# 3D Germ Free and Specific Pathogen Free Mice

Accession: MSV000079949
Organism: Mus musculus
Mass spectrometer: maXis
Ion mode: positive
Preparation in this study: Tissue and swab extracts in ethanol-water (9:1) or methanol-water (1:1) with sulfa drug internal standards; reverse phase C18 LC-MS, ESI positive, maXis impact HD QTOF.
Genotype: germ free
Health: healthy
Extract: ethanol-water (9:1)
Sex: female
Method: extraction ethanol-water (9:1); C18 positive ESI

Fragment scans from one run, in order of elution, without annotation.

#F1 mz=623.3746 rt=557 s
51.9649 [10.3%]
137.1435 [11.0%]
155.1104 [10.8%]
205.1351 [10.5%]
211.1009 [19.7%]
237.0820 [14.4%]
238.0884 [10.1%]
239.0916 [28.3%]
240.1016 [10.5%]
261.1497 [12.3%]
263.1000 [11.3%]
267.1653 [11.3%]
279.1369 [19.2%]
288.1271 [17.2%]
293.1706 [17.3%]
308.1452 [14.9%]
312.1821 [11.3%]
313.1621 [17.0%]
353.3108 [10.6%]
383.7098 [12.3%]
385.2104 [11.8%]
409.2598 [10.5%]
419.7624 [13.2%]
421.2540 [12.9%]
423.3008 [10.1%]
428.2722 [10.3%]
437.2123 [12.3%]
444.3321 [12.0%]
521.3922 [12.2%]
552.3516 [10.5%]
563.3544 [16.6%]
565.3353 [24.5%]
567.3148 [19.7%]
621.3573 [18.0%]
621.3965 [16.6%]
623.3759 [100.0%]

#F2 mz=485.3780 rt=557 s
107.9730 [5.9%]
123.1219 [7.4%]
124.0876 [5.7%]
124.1209 [5.5%]
125.1105 [6.6%]
133.9937 [8.2%]
143.0912 [6.7%]
144.9135 [4.6%]
172.9889 [4.5%]
179.1101 [4.8%]
198.0761 [3.2%]
208.9127 [4.2%]
209.0420 [5.3%]
213.1111 [6.9%]
217.0846 [3.4%]
217.1930 [6.1%]
219.1778 [4.9%]
227.0307 [7.8%]
256.2612 [9.0%]
283.2595 [4.4%]
298.2947 [7.4%]
306.8907 [6.2%]
348.1770 [4.9%]
351.1917 [6.6%]
359.3068 [4.8%]
375.1642 [5.4%]
403.3142 [7.7%]
425.3441 [4.9%]
429.0500 [5.0%]
441.3463 [7.9%]
458.3609 [3.6%]
468.4898 [4.5%]
469.3507 [4.5%]
483.3858 [5.3%]
483.4207 [7.9%]
485.3786 [100.0%]

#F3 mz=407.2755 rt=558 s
76.8993 [8.8%]
92.0557 [7.4%]
95.0915 [11.2%]
100.1380 [6.8%]
137.1389 [7.2%]
145.1051 [10.6%]
156.0228 [9.4%]
169.1051 [15.0%]
183.0315 [44.5%]
184.0790 [11.8%]
185.0755 [10.6%]
193.1057 [9.4%]
193.1996 [8.6%]
218.0435 [12.6%]
245.2326 [10.4%]
255.1488 [6.0%]
288.0876 [7.2%]
295.1512 [100.0%]
296.1540 [43.1%]
297.9174 [6.4%]
298.1301 [6.8%]
299.1504 [13.2%]
299.8005 [7.6%]
315.1818 [8.0%]
345.2863 [6.6%]
347.2209 [8.2%]
361.1821 [9.2%]
370.0763 [8.6%]
370.3249 [9.0%]
375.3184 [6.8%]
377.1961 [12.8%]
387.2224 [10.6%]
404.4969 [9.0%]
405.3163 [6.4%]
405.3477 [6.4%]
407.2752 [67.7%]

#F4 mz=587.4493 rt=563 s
117.0986 [6.2%]
127.1021 [7.6%]
136.1241 [6.0%]
138.1421 [6.3%]
164.0748 [6.2%]
180.0832 [6.2%]
189.1082 [7.2%]
195.0643 [5.9%]
195.1059 [10.5%]
212.1583 [7.7%]
213.0714 [7.7%]
238.1016 [6.0%]
239.1180 [5.9%]
242.8509 [10.7%]
249.1463 [6.3%]
257.2274 [7.8%]
261.0385 [7.1%]
284.1158 [8.9%]
293.1991 [6.3%]
301.1351 [6.2%]
305.1915 [6.5%]
322.1664 [6.4%]
325.1346 [6.3%]
335.1936 [9.5%]
347.2925 [6.0%]
353.2487 [7.7%]
387.1418 [7.1%]
399.2225 [7.1%]
402.8011 [6.0%]
416.2811 [8.6%]
433.1172 [6.4%]
467.3694 [7.1%]
478.2359 [7.1%]
532.3695 [6.5%]
563.3638 [6.4%]
587.4498 [100.0%]

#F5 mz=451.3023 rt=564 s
81.0787 [15.8%]
117.0738 [12.8%]
123.0100 [8.4%]
141.9598 [10.5%]
161.0185 [14.0%]
161.1447 [11.4%]
164.9314 [16.1%]
183.1047 [9.8%]
193.0870 [10.0%]
199.1133 [7.7%]
211.0133 [6.7%]
229.0759 [12.6%]
240.9874 [8.4%]
252.1549 [12.8%]
279.1606 [6.3%]
281.1069 [7.4%]
282.1644 [12.1%]
288.2304 [16.7%]
301.1398 [11.9%]
312.1552 [9.5%]
320.1927 [5.6%]
337.1580 [9.3%]
338.1625 [12.1%]
338.9416 [5.3%]
339.1786 [8.4%]
347.3295 [6.3%]
361.2287 [10.9%]
381.3281 [10.9%]
408.2893 [7.2%]
411.2912 [9.8%]
449.2120 [9.3%]
449.2937 [16.1%]
451.3065 [100.0%]

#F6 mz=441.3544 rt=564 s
83.0955 [7.1%]
99.1265 [7.1%]
121.0689 [5.3%]
121.1017 [5.4%]
125.0341 [6.0%]
135.1148 [8.8%]
139.0501 [8.4%]
141.0613 [7.0%]
147.1232 [6.3%]
155.0887 [4.9%]
159.8503 [4.9%]
163.9806 [6.6%]
164.8880 [6.6%]
167.0395 [7.4%]
175.1059 [6.2%]
175.1537 [6.8%]
177.0710 [4.3%]
184.8896 [4.0%]
187.0174 [5.5%]
189.0809 [4.2%]
228.0932 [5.8%]
247.9053 [5.8%]
265.1261 [5.9%]
274.1812 [4.8%]
278.2546 [5.3%]
301.1420 [3.9%]
310.1986 [6.5%]
321.2251 [5.1%]
328.1818 [10.8%]
329.3128 [3.9%]
339.0697 [6.2%]
357.1562 [5.5%]
382.1010 [4.2%]
405.1223 [5.8%]
439.3032 [4.4%]
441.3573 [100.0%]

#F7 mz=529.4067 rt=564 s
80.9552 [8.1%]
96.0927 [8.9%]
112.0890 [8.4%]
115.0460 [13.0%]
119.0912 [8.9%]
121.1083 [9.4%]
137.0649 [16.1%]
151.0483 [8.6%]
165.0573 [8.4%]
175.0770 [11.5%]
179.0753 [8.9%]
185.0852 [17.5%]
186.0861 [8.2%]
190.9688 [9.6%]
193.0518 [18.2%]
195.0679 [10.4%]
211.0699 [8.7%]
215.1626 [8.7%]
217.1675 [8.4%]
232.0974 [9.2%]
253.0964 [10.1%]
267.1164 [11.1%]
269.1423 [8.4%]
269.9647 [9.2%]
274.8366 [8.4%]
277.1483 [10.6%]
311.8181 [12.8%]
331.2347 [8.7%]
349.3292 [9.6%]
423.3148 [15.1%]
444.2961 [10.8%]
472.3288 [12.2%]
487.3906 [8.7%]
526.3187 [9.2%]
527.3544 [8.4%]
529.4083 [100.0%]

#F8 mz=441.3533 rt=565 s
135.1260 [8.0%]
139.0404 [5.3%]
141.0988 [3.4%]
152.1101 [3.2%]
165.0587 [3.4%]
167.0359 [8.5%]
184.8946 [5.8%]
191.0673 [2.8%]
200.0452 [7.0%]
209.1344 [4.1%]
247.1011 [3.7%]
256.0422 [2.8%]
267.1074 [3.3%]
272.0650 [3.6%]
274.0984 [3.5%]
283.3203 [4.7%]
300.2520 [3.5%]
328.1480 [3.5%]
328.1879 [9.8%]
329.1895 [4.3%]
331.0496 [4.7%]
331.3064 [4.7%]
338.3080 [3.7%]
343.1772 [4.9%]
343.2472 [3.4%]
357.1516 [3.8%]
371.1560 [2.8%]
380.2528 [4.2%]
387.2269 [3.7%]
391.1799 [4.7%]
399.3328 [4.0%]
407.3611 [2.6%]
439.2670 [3.4%]
439.3215 [2.9%]
439.4939 [4.0%]
441.3543 [100.0%]

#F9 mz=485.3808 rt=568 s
125.0642 [6.2%]
135.0869 [4.6%]
135.1077 [5.4%]
148.0849 [3.9%]
151.0813 [4.3%]
166.0897 [4.1%]
167.1134 [4.8%]
180.0697 [4.4%]
181.0125 [4.1%]
193.1228 [4.1%]
207.0643 [4.8%]
207.0844 [4.8%]
208.2072 [4.8%]
211.1373 [5.8%]
219.1932 [4.1%]
225.0262 [6.9%]
246.1586 [5.3%]
256.2621 [5.7%]
282.1642 [3.8%]
283.2671 [4.1%]
285.8894 [4.0%]
293.1035 [5.2%]
307.2784 [3.8%]
313.1004 [4.4%]
343.2182 [4.8%]
346.0671 [5.7%]
358.1408 [5.0%]
375.1653 [4.4%]
447.3177 [5.2%]
455.2778 [4.3%]
460.3605 [5.0%]
469.2058 [6.3%]
469.3005 [5.7%]
483.3192 [5.9%]
483.3592 [6.0%]
485.3811 [100.0%]

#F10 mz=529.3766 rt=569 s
124.0903 [9.7%]
127.0840 [14.1%]
134.0244 [14.3%]
139.0804 [20.1%]
155.1059 [11.3%]
165.0589 [15.4%]
166.0846 [9.7%]
167.0801 [13.0%]
174.1234 [16.0%]
178.1012 [10.6%]
185.0835 [100.0%]
185.7987 [13.6%]
193.0565 [14.7%]
197.0876 [12.1%]
201.1604 [13.0%]
207.1330 [9.7%]
208.0667 [12.1%]
225.0737 [10.6%]
226.0800 [9.7%]
248.9547 [13.0%]
250.1134 [10.6%]
257.2495 [12.8%]
275.1561 [16.0%]
279.1637 [14.3%]
293.1511 [11.0%]
314.2094 [16.0%]
327.1374 [14.1%]
327.1841 [11.3%]
336.2276 [12.1%]
345.2245 [10.0%]
381.2346 [10.2%]
387.3643 [13.4%]
394.7782 [13.6%]
511.3359 [11.5%]
527.3357 [12.8%]
527.3885 [17.1%]

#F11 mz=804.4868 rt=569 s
87.0523 [10.5%]
155.0142 [7.8%]
173.0861 [8.8%]
183.9876 [8.2%]
184.0779 [100.0%]
219.1754 [9.0%]
225.1870 [8.1%]
265.2492 [9.9%]
281.2831 [9.7%]
295.1180 [8.5%]
309.2150 [8.4%]
321.1212 [7.9%]
341.1624 [8.7%]
358.1781 [10.2%]
361.1903 [7.8%]
378.1924 [11.4%]
392.2914 [9.4%]
397.3136 [10.0%]
409.3062 [8.2%]
417.1365 [12.9%]
449.2828 [8.1%]
475.2617 [8.5%]
495.3654 [8.2%]
552.3622 [7.9%]
573.4335 [7.6%]
600.8290 [7.6%]
621.5970 [10.9%]
697.3101 [8.2%]
713.4016 [7.8%]
742.4312 [8.2%]
745.5435 [8.2%]
762.4589 [7.9%]
786.5898 [9.1%]
802.4831 [34.7%]
802.6111 [13.8%]
804.4869 [54.2%]

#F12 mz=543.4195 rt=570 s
133.0316 [6.9%]
138.0601 [6.3%]
151.0847 [7.0%]
156.0695 [15.3%]
161.0811 [8.7%]
163.0399 [7.5%]
179.0893 [6.6%]
184.0647 [6.3%]
202.0739 [8.1%]
207.0699 [6.2%]
217.0910 [6.3%]
225.0783 [6.3%]
240.1252 [12.4%]
257.9543 [7.8%]
258.1382 [16.7%]
258.1653 [6.2%]
265.1359 [6.9%]
268.1904 [8.6%]
279.1867 [8.0%]
281.1064 [8.0%]
297.1978 [6.8%]
299.1337 [6.3%]
309.2010 [8.0%]
333.1870 [7.3%]
357.2307 [11.5%]
373.2347 [8.7%]
375.1111 [6.3%]
377.1891 [7.3%]
472.1163 [6.4%]
482.3827 [9.3%]
483.3738 [9.4%]
488.3909 [6.9%]
539.3721 [6.4%]
540.5516 [6.4%]
541.4097 [6.3%]
543.4216 [100.0%]

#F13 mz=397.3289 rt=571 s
83.0935 [8.5%]
91.1086 [11.4%]
95.0897 [12.6%]
95.1033 [11.8%]
97.1083 [11.4%]
116.9768 [8.3%]
117.9678 [10.6%]
119.0931 [16.3%]
121.0817 [7.1%]
125.1040 [10.4%]
129.0611 [12.8%]
136.0820 [8.5%]
149.1363 [12.2%]
157.9856 [9.8%]
159.1170 [10.8%]
165.1302 [8.1%]
171.0080 [11.0%]
175.1476 [12.4%]
184.0711 [9.4%]
184.9162 [7.9%]
185.8906 [11.0%]
198.1128 [10.4%]
201.0840 [6.5%]
230.2472 [7.7%]
242.8666 [7.5%]
259.0824 [10.4%]
295.1895 [12.2%]
296.2978 [13.0%]
315.8036 [12.8%]
352.3592 [6.1%]
353.3936 [6.5%]
359.2886 [4.9%]
379.3075 [5.3%]
397.3278 [100.0%]

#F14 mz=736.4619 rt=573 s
124.0923 [13.0%]
182.1239 [13.2%]
184.0790 [51.1%]
185.0812 [16.8%]
201.1658 [11.6%]
209.0827 [11.4%]
226.1142 [11.0%]
233.0913 [11.0%]
233.1460 [12.6%]
233.1793 [11.0%]
267.1562 [11.8%]
268.1252 [13.9%]
293.0283 [16.6%]
324.1955 [13.9%]
327.2090 [13.5%]
333.1543 [13.0%]
401.9111 [12.8%]
440.2664 [12.2%]
482.3145 [17.6%]
484.2963 [12.6%]
505.3387 [14.9%]
542.3057 [11.4%]
556.6124 [11.2%]
560.4882 [12.0%]
570.8278 [14.7%]
580.2224 [12.0%]
592.7968 [11.0%]
594.4348 [42.4%]
595.4375 [34.6%]
617.5346 [11.6%]
640.8292 [13.2%]
654.4582 [44.9%]
675.4117 [14.1%]
677.4449 [26.9%]
732.4753 [17.2%]
736.4562 [100.0%]

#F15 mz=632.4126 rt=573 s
93.1308 [4.5%]
152.0768 [6.5%]
169.0530 [5.7%]
195.1000 [4.4%]
211.1017 [8.7%]
216.1403 [7.0%]
234.1496 [5.3%]
244.1355 [7.1%]
248.1289 [5.6%]
249.1163 [5.6%]
251.0946 [6.9%]
251.1328 [4.5%]
262.1465 [5.8%]
266.1396 [19.0%]
267.1438 [5.2%]
290.1310 [6.2%]
293.1716 [27.9%]
294.1786 [5.2%]
306.1362 [5.6%]
308.1520 [16.2%]
309.1581 [7.6%]
315.2106 [4.3%]
458.2501 [4.9%]
460.2649 [9.2%]
461.2711 [5.2%]
516.3215 [5.0%]
517.3307 [5.7%]
518.2740 [10.5%]
520.2867 [11.9%]
521.2932 [5.6%]
570.3809 [5.0%]
572.3901 [42.5%]
573.3972 [8.6%]
576.3546 [4.2%]
630.3939 [13.3%]
632.4137 [100.0%]

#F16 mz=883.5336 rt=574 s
149.8436 [5.0%]
206.0985 [5.8%]
221.1101 [5.2%]
291.2243 [4.5%]
329.0490 [5.2%]
331.2088 [5.1%]
401.0867 [5.7%]
407.2690 [5.3%]
415.1703 [7.8%]
416.1704 [8.6%]
432.1158 [4.5%]
449.2491 [5.0%]
471.2321 [7.5%]
472.2480 [6.1%]
475.3830 [5.5%]
482.3909 [4.8%]
503.3700 [5.6%]
506.2239 [5.5%]
512.8875 [5.0%]
517.3087 [5.7%]
521.3768 [4.4%]
527.3118 [4.7%]
528.3027 [8.3%]
548.3796 [4.4%]
550.3364 [4.4%]
551.3575 [6.6%]
552.3533 [5.2%]
563.2401 [6.6%]
637.3096 [6.5%]
663.4333 [5.3%]
665.6625 [5.2%]
693.3656 [4.9%]
694.3702 [5.9%]
809.6254 [5.8%]
811.5892 [5.6%]
883.5352 [100.0%]

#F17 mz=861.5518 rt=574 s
149.0879 [9.7%]
159.8048 [9.7%]
190.9053 [9.0%]
205.1250 [12.9%]
219.1771 [9.2%]
219.2166 [8.6%]
333.1979 [8.6%]
415.1752 [100.0%]
416.1730 [25.4%]
417.1829 [11.3%]
433.1908 [11.6%]
471.2354 [93.4%]
472.2381 [16.6%]
473.2385 [9.7%]
527.2987 [68.1%]
527.4055 [9.5%]
528.3004 [24.9%]
529.3082 [10.4%]
551.3651 [9.1%]
563.2233 [26.5%]
564.2267 [20.7%]
581.0942 [10.5%]
581.2359 [39.5%]
582.2396 [9.1%]
583.3661 [14.0%]
619.2887 [20.9%]
620.2955 [10.5%]
637.2997 [47.9%]
638.2928 [10.1%]
638.4312 [9.5%]
643.4134 [9.0%]
675.3566 [26.5%]
693.3682 [12.1%]
694.3831 [10.1%]
731.4138 [26.3%]
732.4229 [15.7%]

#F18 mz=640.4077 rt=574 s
87.0539 [11.8%]
124.0879 [12.0%]
166.0972 [11.6%]
177.1156 [11.6%]
181.0845 [11.8%]
183.1366 [12.5%]
199.1691 [10.5%]
200.1213 [11.4%]
201.1348 [12.3%]
203.1269 [18.9%]
211.0998 [21.9%]
212.1038 [15.8%]
243.8529 [10.7%]
261.1691 [17.5%]
262.2179 [11.6%]
267.0854 [10.8%]
283.1230 [15.8%]
289.2296 [12.9%]
295.1162 [11.0%]
313.1202 [10.8%]
335.1618 [10.8%]
342.3456 [11.4%]
349.7523 [15.3%]
377.2393 [11.2%]
407.2730 [11.8%]
410.2936 [12.0%]
411.6534 [10.7%]
415.0118 [12.0%]
577.3577 [13.6%]
601.3846 [14.3%]
620.5071 [12.7%]
635.3209 [12.0%]
637.3939 [100.0%]
637.4804 [13.0%]
638.3945 [96.1%]
640.4091 [84.0%]

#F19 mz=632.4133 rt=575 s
169.0516 [4.3%]
211.0984 [26.6%]
212.1021 [4.2%]
216.1037 [7.8%]
216.1380 [6.0%]
233.2675 [4.3%]
233.9937 [4.8%]
234.1549 [8.0%]
244.1347 [7.0%]
262.1439 [5.4%]
262.1679 [4.9%]
266.1412 [7.5%]
267.1336 [5.6%]
280.1635 [5.4%]
281.1599 [6.9%]
288.1269 [5.8%]
290.1317 [5.8%]
293.1731 [16.5%]
294.1736 [6.2%]
308.1501 [20.5%]
309.1461 [4.2%]
342.1950 [4.9%]
460.2628 [8.2%]
461.2662 [5.5%]
477.3208 [6.3%]
517.3342 [5.5%]
518.2689 [4.3%]
520.2792 [8.4%]
521.2905 [4.2%]
570.3735 [5.0%]
572.3882 [22.3%]
572.4372 [5.4%]
573.3936 [11.5%]
630.3932 [11.7%]
630.5951 [4.3%]
632.4129 [100.0%]

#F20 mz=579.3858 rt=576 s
102.0627 [8.9%]
111.1208 [11.5%]
135.0082 [8.6%]
140.9052 [8.8%]
170.9430 [11.5%]
175.1476 [8.6%]
213.1173 [7.8%]
220.1003 [10.6%]
231.1379 [8.3%]
239.0947 [9.3%]
243.0805 [8.5%]
244.1726 [8.6%]
249.0798 [12.0%]
276.1227 [11.7%]
310.3065 [8.3%]
345.2240 [9.8%]
353.1182 [13.0%]
367.2372 [10.9%]
391.1799 [9.6%]
449.2478 [14.3%]
450.2523 [8.3%]
461.3158 [8.5%]
465.2430 [25.5%]
465.3094 [8.8%]
466.2424 [8.5%]
467.2555 [45.5%]
479.3307 [8.9%]
505.3073 [13.7%]
507.8665 [9.1%]
515.3798 [8.3%]
516.3911 [8.0%]
518.3806 [12.5%]
539.3516 [10.2%]
559.8422 [8.1%]
577.3686 [50.2%]
579.3868 [100.0%]

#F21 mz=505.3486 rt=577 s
137.1321 [6.6%]
145.0143 [8.7%]
146.9235 [9.2%]
151.0773 [6.9%]
154.0877 [7.8%]
184.8865 [8.7%]
195.0694 [7.8%]
204.1369 [6.6%]
213.1115 [10.9%]
214.9756 [11.8%]
217.1963 [9.5%]
251.1263 [6.9%]
265.1131 [6.6%]
268.1477 [8.4%]
277.0782 [7.1%]
279.0969 [7.5%]
281.1063 [7.7%]
324.0201 [10.3%]
325.2772 [6.8%]
334.0752 [7.4%]
337.2704 [8.7%]
341.1943 [10.0%]
361.1184 [8.1%]
374.2298 [6.8%]
377.1967 [8.4%]
386.9805 [9.1%]
393.2248 [29.4%]
394.2242 [10.3%]
401.1462 [7.7%]
422.9622 [8.1%]
457.2729 [6.9%]
457.3482 [7.8%]
502.3535 [13.9%]
503.2831 [21.6%]
503.3312 [20.2%]
505.3473 [100.0%]

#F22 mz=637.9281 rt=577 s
87.0512 [79.5%]
89.0749 [35.1%]
117.0986 [31.2%]
131.1093 [56.6%]
149.1218 [27.3%]
175.0424 [32.7%]
190.1617 [34.6%]
200.1222 [38.0%]
203.1275 [42.9%]
211.0972 [100.0%]
229.1025 [28.8%]
231.2860 [28.3%]
233.1691 [36.6%]
252.1322 [34.1%]
265.0775 [34.6%]
271.1183 [28.8%]
283.2567 [31.7%]
290.1870 [28.8%]
307.1873 [28.8%]
315.2911 [41.9%]
317.2253 [36.1%]
329.2761 [28.8%]
402.3296 [28.8%]
462.3496 [28.3%]
464.2665 [35.1%]
465.3213 [37.1%]
476.3715 [27.8%]
574.4619 [28.8%]
577.3718 [40.0%]
601.3673 [34.6%]
634.1524 [61.0%]
635.1514 [43.4%]
635.3741 [45.4%]
635.4910 [29.8%]
636.1530 [29.8%]
636.4172 [68.3%]

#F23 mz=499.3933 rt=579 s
101.0769 [6.9%]
105.0764 [7.0%]
137.0131 [9.4%]
138.0294 [10.3%]
142.9509 [9.3%]
159.0389 [9.9%]
165.0966 [10.8%]
171.0960 [9.1%]
175.0946 [9.8%]
176.0716 [8.7%]
177.0808 [6.7%]
179.0968 [8.7%]
193.1166 [7.9%]
205.0861 [19.7%]
213.1284 [6.3%]
223.0943 [6.7%]
235.1254 [10.6%]
239.0923 [6.7%]
249.1546 [7.9%]
279.0763 [8.6%]
284.8172 [8.2%]
301.1165 [11.3%]
332.1130 [7.2%]
359.3368 [6.7%]
365.1670 [7.4%]
391.2183 [7.9%]
395.2113 [10.3%]
397.2412 [8.4%]
409.3325 [15.1%]
429.2846 [7.0%]
431.3092 [8.2%]
457.2761 [6.5%]
457.3781 [6.5%]
486.9453 [7.4%]
497.3969 [7.4%]
499.3965 [100.0%]

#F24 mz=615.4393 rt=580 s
89.0676 [10.6%]
133.0953 [10.0%]
139.0773 [9.6%]
143.0695 [9.6%]
145.0688 [7.8%]
166.2067 [8.1%]
181.1239 [8.5%]
233.0934 [9.0%]
237.1170 [9.4%]
237.1564 [8.8%]
247.1689 [7.4%]
249.1040 [7.8%]
284.1567 [10.8%]
288.2455 [7.1%]
294.1272 [8.3%]
294.2090 [10.4%]
295.2157 [8.5%]
351.1798 [6.9%]
387.2410 [7.6%]
389.2386 [7.4%]
397.2881 [7.2%]
405.3360 [7.2%]
414.8116 [8.1%]
427.2189 [7.8%]
435.3472 [7.6%]
438.2832 [18.1%]
440.2843 [7.9%]
448.5228 [8.1%]
501.0425 [8.3%]
543.8619 [8.6%]
550.3373 [7.1%]
567.3021 [7.8%]
612.2578 [8.1%]
613.3751 [12.1%]
613.4131 [8.2%]
615.4407 [100.0%]

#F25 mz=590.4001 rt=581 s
112.0379 [10.9%]
138.0596 [11.2%]
143.9888 [9.7%]
177.0919 [20.3%]
188.1435 [10.5%]
192.1177 [9.5%]
193.1206 [12.2%]
195.0952 [11.2%]
224.2029 [11.8%]
269.1440 [8.9%]
277.0838 [10.5%]
278.1889 [12.3%]
285.0014 [8.9%]
305.1828 [10.9%]
310.2003 [9.1%]
310.3120 [10.6%]
311.3023 [9.8%]
320.1494 [9.7%]
320.8600 [11.1%]
327.3311 [9.2%]
366.1532 [13.5%]
369.2500 [10.3%]
415.3073 [9.1%]
423.2061 [9.8%]
440.3513 [9.1%]
451.2445 [9.2%]
478.2743 [14.8%]
479.2687 [20.9%]
480.3087 [10.2%]
480.3436 [9.7%]
516.3713 [9.1%]
529.3893 [9.1%]
532.9858 [9.1%]
534.3361 [12.6%]
587.4898 [11.2%]
590.3998 [100.0%]

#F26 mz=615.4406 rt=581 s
87.0528 [15.5%]
162.0560 [13.9%]
181.0464 [12.7%]
184.9832 [12.9%]
213.0759 [12.7%]
219.0657 [11.5%]
219.1010 [15.5%]
220.0671 [11.5%]
233.1269 [12.9%]
234.1903 [11.1%]
242.8410 [10.9%]
260.2282 [15.9%]
264.1712 [13.4%]
273.2260 [11.1%]
309.1439 [12.7%]
311.1463 [16.6%]
312.3067 [13.9%]
315.1795 [11.8%]
317.2278 [12.9%]
326.1616 [12.5%]
335.2317 [11.8%]
350.2679 [15.0%]
371.1677 [11.3%]
372.1664 [12.9%]
416.2949 [13.9%]
453.1616 [12.7%]
465.2376 [12.0%]
474.1640 [14.3%]
477.3223 [11.5%]
494.3420 [12.5%]
503.3146 [14.3%]
503.4261 [12.9%]
548.2890 [11.1%]
560.3895 [34.9%]
561.3737 [12.5%]
615.4396 [100.0%]

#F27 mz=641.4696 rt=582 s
93.0769 [5.1%]
99.0867 [5.4%]
123.1220 [5.2%]
137.0295 [6.1%]
153.0601 [5.8%]
207.1382 [7.5%]
223.1016 [6.6%]
229.1414 [5.6%]
234.1512 [42.7%]
235.1432 [10.0%]
236.1601 [8.7%]
250.1442 [5.4%]
256.1565 [5.2%]
262.1447 [20.3%]
263.1474 [17.4%]
265.0837 [6.6%]
278.1376 [7.9%]
280.1545 [100.0%]
281.1608 [18.0%]
283.1136 [8.2%]
296.1552 [6.1%]
323.1615 [5.2%]
365.1940 [5.2%]
389.2254 [10.4%]
403.2557 [7.0%]
471.2582 [5.3%]
474.2810 [9.3%]
477.3176 [40.1%]
478.3246 [21.0%]
527.3162 [7.8%]
533.3314 [9.7%]
534.3101 [7.3%]
541.4879 [5.3%]
584.3911 [12.9%]
586.3998 [12.5%]
639.4319 [13.3%]

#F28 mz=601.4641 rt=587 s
95.0916 [6.3%]
121.1102 [6.6%]
123.1177 [7.3%]
125.0773 [5.6%]
141.1885 [5.5%]
153.1340 [5.7%]
189.1160 [5.5%]
197.0873 [9.4%]
209.0510 [5.1%]
214.2243 [7.1%]
223.0978 [6.9%]
225.0766 [5.6%]
262.1148 [7.1%]
281.1096 [5.6%]
285.0594 [5.6%]
300.1555 [7.6%]
331.2050 [6.6%]
361.3299 [5.7%]
381.2340 [8.3%]
388.3268 [7.1%]
391.2860 [5.7%]
416.2151 [6.1%]
423.0357 [5.5%]
428.3305 [5.8%]
431.3432 [6.4%]
447.2624 [5.1%]
457.2728 [5.8%]
457.9787 [7.3%]
462.4350 [6.1%]
522.4255 [7.9%]
539.3995 [5.7%]
543.3728 [7.9%]
543.4745 [5.7%]
558.3299 [6.3%]
598.3948 [6.2%]
601.4623 [100.0%]

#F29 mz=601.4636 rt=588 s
143.0938 [6.5%]
146.0646 [11.3%]
156.0875 [8.4%]
162.0995 [9.8%]
163.0778 [6.5%]
167.1285 [9.1%]
169.9568 [8.1%]
174.0785 [7.7%]
180.1521 [9.7%]
185.0811 [7.7%]
192.1431 [7.8%]
195.1498 [10.5%]
207.1441 [9.7%]
216.1049 [8.4%]
216.8917 [6.6%]
218.1171 [7.7%]
236.1360 [10.0%]
254.1372 [16.5%]
255.1396 [7.7%]
267.0845 [7.4%]
283.2432 [8.5%]
294.1418 [7.4%]
294.9709 [6.9%]
331.2737 [7.9%]
332.1969 [9.1%]
365.1107 [8.2%]
371.2554 [8.2%]
384.2791 [6.6%]
459.8608 [7.5%]
475.2656 [7.4%]
488.2850 [7.4%]
537.3884 [6.8%]
538.3427 [8.1%]
579.8246 [11.0%]
599.4486 [8.8%]
601.4620 [100.0%]

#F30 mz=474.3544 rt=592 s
84.0533 [3.7%]
86.1060 [2.2%]
89.9737 [2.1%]
97.0357 [2.0%]
125.0665 [2.0%]
137.0737 [2.0%]
137.1232 [2.3%]
149.0275 [6.7%]
151.0893 [2.0%]
153.0590 [2.1%]
155.0804 [2.0%]
171.0670 [3.6%]
183.0700 [3.2%]
190.1313 [2.3%]
232.1075 [1.9%]
233.1091 [2.1%]
236.1356 [2.0%]
248.0860 [2.0%]
249.0764 [2.3%]
250.1058 [5.8%]
350.8082 [2.3%]
361.1902 [2.2%]
362.2297 [33.4%]
363.2326 [5.2%]
364.2325 [4.4%]
365.1905 [3.0%]
365.2471 [2.0%]
385.0311 [2.1%]
405.9856 [2.1%]
414.2628 [2.7%]
427.2610 [2.6%]
445.4056 [2.2%]
457.9016 [2.6%]
471.3254 [2.9%]
472.3257 [4.6%]
474.3537 [100.0%]
